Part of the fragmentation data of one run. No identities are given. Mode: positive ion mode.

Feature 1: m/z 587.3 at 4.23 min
dominant, above 25% of base peak at m/z 201.1	168.1	185.1	183.1	385.2	585.4	165.1	154.1	102.1	187.1	186.1	244.1	386.2	401.2	546.2	302.1.
intermediate, 5-25% at m/z 537.0	283.1	128.1	144.1	138.1	166.1	387.2	395.7	96.0	510.3	184.1	558.7.

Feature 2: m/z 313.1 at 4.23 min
dominant, above 25% of base peak at m/z 294.9	276.9	162.6	100.0	130.1	155.0	243.1	173.0	190.1	257.1	221.1	191.6	227.9	152.6	249.1	177.0	252.4	79.7	110.1	299.9	144.1	97.5	174.0	198.1	282.2	98.0	99.0	177.1.

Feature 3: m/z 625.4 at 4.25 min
dominant, above 25% of base peak at m/z 625.4	623.3	365.2.
intermediate, 5-25% at m/z 383.2	565.3	323.2	483.2	223.1	283.1	366.2	350.2	265.1	325.2	237.1	522.3	465.2	137.1	183.1	361.2	294.1	322.2	393.2	337.2	406.2	196.1	177.1	351.2	423.2.

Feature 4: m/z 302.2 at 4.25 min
dominant, above 25% of base peak at m/z 102.1	144.1	201.1	161.1	165.1	194.9.
intermediate, 5-25% at m/z 100.0	142.1	103.1	184.1	138.1	114.1	106.0	93.7	183.1	112.0	139.1	158.0	54.8	154.1	138.1	169.1	126.1	120.1	128.1	137.1	161.1	176.0.

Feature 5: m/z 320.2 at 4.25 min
dominant, above 25% of base peak at m/z 193.1	257.1	239.1	112.0	165.0	229.1	124.0	240.1	184.1	116.0	111.0	110.0	185.1	174.0	211.1	147.1	172.1	187.1	156.0	188.0	146.6	142.0	161.7	178.1	193.1	234.1	64.8	100.0.

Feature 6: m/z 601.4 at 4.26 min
dominant, above 25% of base peak at m/z 201.1	243.1	401.2	102.1.
intermediate, 5-25% at m/z 144.1	165.1	283.1	183.1	168.1	138.1	166.1	202.1	184.1	361.2	601.4	154.1	402.2	145.1	302.2.
minor, below 5% at m/z 137.1	100.0	161.1	219.1	319.2.

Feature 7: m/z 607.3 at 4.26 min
dominant, above 25% of base peak at m/z 607.3	201.1	244.1	102.1	243.1	307.2	451.2	159.9.
intermediate, 5-25% at m/z 203.1	402.2	284.2	475.8	62.8	368.2	250.1	399.9	327.2	368.2	408.2	169.3	607.4	167.1	604.8	189.1	524.6	92.9	192.1	183.1.

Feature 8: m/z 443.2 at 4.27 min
dominant, above 25% of base peak at m/z 201.1	120.1	200.1	102.1	244.1	337.8	143.1	154.1	276.6	293.6	179.1	280.8	103.8	196.1	236.6	324.8	397.1	257.1	345.9	435.2	374.4	296.2	333.3	340.1	165.1	296.9	271.5.
intermediate, 5-25% at m/z 285.0.

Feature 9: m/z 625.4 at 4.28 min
dominant, above 25% of base peak at m/z 623.3	625.4	365.2.
intermediate, 5-25% at m/z 323.2	223.1	423.2	565.3	283.1	383.2	393.2	183.1	308.2	265.1	421.2	523.3	483.2	350.2	465.2	336.2	322.2	351.2	237.1.
minor, below 5% at m/z 366.2	225.1	550.3	579.3	238.1	566.3.

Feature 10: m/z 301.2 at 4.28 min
dominant, above 25% of base peak at m/z 102.1	100.0	184.1	201.1	142.1.
intermediate, 5-25% at m/z 112.0	120.1	165.1	166.1	103.1	154.1	144.1	161.1	128.6	183.1	69.2	128.1	99.8	100.1	166.1	160.8	129.0	274.9	128.0	166.9	181.0	114.1	55.5.

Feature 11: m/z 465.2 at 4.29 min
dominant, above 25% of base peak at m/z 465.2	283.1	438.2	317.9	401.6.
intermediate, 5-25% at m/z 333.2	297.6	193.7	196.1	315.5	407.7	147.3	168.1	227.1	229.0	249.2	350.9	289.1	245.1	348.9	435.3	181.1	239.1	323.1	359.8	100.6	220.1	369.4.

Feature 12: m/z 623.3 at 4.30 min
dominant, above 25% of base peak at m/z 623.3.
intermediate, 5-25% at m/z 223.1	423.2	323.2	523.3	365.2	123.0	106.1.
minor, below 5% at m/z 579.4	393.2	424.2	377.2	405.2	524.3	324.2	123.1	379.2	179.1	565.3	425.2	237.1	207.1	605.3	252.1	224.1	183.1	406.2	234.1.

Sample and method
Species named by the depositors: Actinomyces
MS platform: maXis
Title: ICBG Stuffs Upload
MassIVE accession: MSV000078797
